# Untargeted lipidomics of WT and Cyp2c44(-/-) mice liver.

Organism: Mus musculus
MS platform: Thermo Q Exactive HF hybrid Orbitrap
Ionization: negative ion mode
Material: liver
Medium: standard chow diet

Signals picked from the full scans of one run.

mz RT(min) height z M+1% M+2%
635.4528 5.78 2.0e5 - - -
480.3784 5.78 1.6e5 - - -
297.1718 5.78 1.6e5 - - -
690.3988 5.80 1.5e6 1 34 -
715.5333 5.80 7.8e5 - - -
622.3725 5.80 7.0e5 1 47 -
491.3747 5.80 5.2e5 - - -
349.2394 5.80 3.8e5 - - -
588.3309 5.80 3.3e5 - - -
660.3896 5.80 2.9e5 - - -
416.2658 5.81 1.4e6 - - -
367.2861 5.81 1.1e6 - - -
453.1951 5.81 1.0e6 1 37 -
381.2652 5.81 9.1e5 - - -
578.3461 5.81 7.5e5 - - -
683.3412 5.81 7.0e5 - - -
622.3349 5.81 6.4e5 - - -
634.3726 5.81 6.4e5 - - -
583.3808 5.81 5.9e5 - - -
667.3080 5.81 5.5e5 - - -
604.3258 5.81 4.0e5 - - -
674.3691 5.81 3.3e5 - - -
215.0565 5.81 3.1e5 - - -
217.0720 5.81 2.7e5 - - -
246.1065 5.81 2.3e5 - - -
602.3491 5.83 8.0e5 1 48 -
785.4104 5.85 1.3e6 1 40 -
352.2863 5.85 7.7e5 1 23 -
489.2759 5.85 4.5e5 - - -
483.2990 5.85 2.2e5 - - -
281.2278 5.87 9.8e5 - - -
273.1346 5.87 6.7e5 - - -
445.2083 5.87 3.6e5 - - -
376.2864 5.87 3.1e5 - - -
527.3245 5.87 2.8e5 - - -
680.4148 5.87 2.8e5 - - -
275.1506 5.87 2.7e5 - - -
341.1249 5.87 2.6e5 - - -
473.2397 5.87 2.5e5 - - -
285.1712 5.87 2.4e5 - - -
